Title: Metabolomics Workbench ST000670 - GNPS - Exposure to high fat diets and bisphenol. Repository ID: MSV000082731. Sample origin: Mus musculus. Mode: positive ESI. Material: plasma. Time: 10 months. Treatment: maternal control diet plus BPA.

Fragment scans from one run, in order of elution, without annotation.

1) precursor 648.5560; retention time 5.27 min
large: 608.4636; 616.1732
medium: 557.1652; 590.4529
small: 184.0737; 355.2624; 373.2722; 391.2817; 616.4549; 634.1894; 648.5563

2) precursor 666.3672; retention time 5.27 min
large: 608.4640; 616.1815; 621.3078; 666.3682
medium: 373.2751; 391.2866; 557.1600
small: 184.0718; 271.2067; 337.2540; 355.2619; 433.1492; 509.1907; 565.2365; 565.2542; 590.4500; 590.4938; 616.4934; 621.3425; 648.3943; 648.4222; 648.4493; 648.5647; 649.3455

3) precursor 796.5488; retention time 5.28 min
large: 540.4731; 664.4659; 723.5410; 796.5475
small: 184.0722

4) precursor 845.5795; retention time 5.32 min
large: 845.5756
medium: 219.1737; 564.3431; 817.5445
small: 184.0722; 203.1417; 217.1575; 260.1653; 346.1760; 470.2247; 508.2763; 576.2725; 632.3309; 662.4851; 688.3909; 744.4584; 782.5082

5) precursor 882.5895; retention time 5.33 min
large: 858.5735; 882.5897
medium: 824.5762; 845.5755
small: 184.0728; 673.5188; 720.5284; 800.5283; 800.5743; 806.5682; 822.5079; 858.6793

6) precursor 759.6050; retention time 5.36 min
large: 184.0727; 701.5599; 754.5359
small: 618.4604

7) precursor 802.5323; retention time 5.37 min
large: 802.5359
medium: 184.0725; 701.5602; 759.5699
small: 185.0757; 219.1741; 220.1776; 504.2921; 618.4585; 619.4660; 723.5422; 740.5108; 754.5421; 758.5193; 759.4820; 784.5861; 799.9491

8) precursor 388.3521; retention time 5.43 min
large: 366.3721; 388.3534
medium: 331.3364; 349.3466
small: 149.1305; 212.2033; 371.3101

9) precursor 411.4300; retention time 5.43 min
large: 366.3711; 388.3523
medium: 349.3454; 411.4295
small: 59.0623; 223.2072; 275.2778; 331.3362; 365.2496; 366.3481; 371.3084; 388.2394; 388.2726

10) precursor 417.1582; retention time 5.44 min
large: 366.3701; 388.3578; 417.1562
medium: 349.3391; 366.3959; 411.2797; 411.4305
small: 147.1272; 229.0019; 266.9549; 335.1703; 335.1812; 352.3535; 361.1048; 411.3219

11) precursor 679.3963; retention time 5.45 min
large: 621.3438; 653.4413; 670.4674
medium: 679.3973
small: 59.0622; 119.0850; 340.3582; 385.2993; 519.3719; 666.3782

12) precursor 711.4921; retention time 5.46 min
large: 701.5580; 711.4976
medium: 528.4764; 652.4667; 708.4482
small: 59.0629; 184.0731; 621.3499; 698.4965; 708.3965; 708.4207; 708.5162; 708.5674

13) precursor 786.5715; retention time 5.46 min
large: 652.4657; 701.5576; 711.4941; 711.5329
medium: 184.0719; 528.4763; 575.5013
small: 310.3109; 313.2716; 337.2740; 429.3724; 708.3851; 708.4141; 708.4446; 769.5714

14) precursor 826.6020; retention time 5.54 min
large: 800.5176
medium: 184.0727; 617.4496; 643.4676; 741.4440; 767.4609; 808.5817
small: 595.4787; 754.5499; 776.5186

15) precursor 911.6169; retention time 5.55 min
large: 826.5314; 911.6119
medium: 643.4703; 767.4593; 808.5835
small: 184.0732; 429.3737; 430.3742; 448.3523; 800.5135

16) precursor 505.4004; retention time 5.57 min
large: 59.0621; 149.0226; 391.2839; 413.2642; 436.3374
medium: 505.3968
small: 167.0330; 279.1589; 301.1436; 392.3220; 413.3863; 436.2562

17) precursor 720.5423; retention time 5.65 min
large: 184.0732; 689.5577
small: 185.0763

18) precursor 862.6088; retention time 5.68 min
large: 804.5525; 829.5817
medium: 862.6030
small: 184.0735; 219.1743

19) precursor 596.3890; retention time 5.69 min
large: 439.2019; 495.2632; 551.3260
medium: 327.0776; 383.1399; 596.3842
small: 568.3522

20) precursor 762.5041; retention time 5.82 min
large: 184.0728; 758.5580
medium: 185.0758; 621.4854
small: 186.0777; 704.5778

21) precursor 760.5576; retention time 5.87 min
large: 184.0722; 597.4864; 738.5060
medium: 185.0751; 186.0770
small: 187.0798; 311.2582; 598.5345; 619.4712; 703.5786; 756.5490; 758.1563

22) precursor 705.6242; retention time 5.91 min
large: 184.0731
medium: 185.0759; 186.0773
small: 124.9994; 687.5683

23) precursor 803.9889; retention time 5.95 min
large: 184.0724; 704.5725
medium: 185.0755; 621.4818; 745.4749; 782.5665; 783.5706; 784.5722
small: 125.0000; 599.5059

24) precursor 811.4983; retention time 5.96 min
large: 184.0727; 806.5658
small: 124.9994; 185.0756; 520.3406; 782.5668

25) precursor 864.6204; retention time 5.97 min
large: 806.5665; 828.5473
medium: 184.0724; 864.6179
small: 645.4820; 769.4752

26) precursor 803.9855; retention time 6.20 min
large: 184.0724; 782.5672; 783.5709; 784.5739
medium: 621.4823; 745.4758
small: 185.0760; 599.4969; 758.5635; 785.5770

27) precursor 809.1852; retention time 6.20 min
large: 184.0731
medium: 185.0759; 186.0771
small: 124.9993; 804.5499; 806.9888; 807.5706

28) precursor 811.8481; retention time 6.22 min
large: 809.5786
medium: 184.0728
small: 185.0759; 186.0768; 782.5681

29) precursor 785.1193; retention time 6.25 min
large: 184.0731
medium: 185.0759; 186.0772
small: 124.9991; 782.5652

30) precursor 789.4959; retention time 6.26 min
large: 184.0727; 784.5732; 785.5755
medium: 185.0752
small: 186.0767; 478.3252
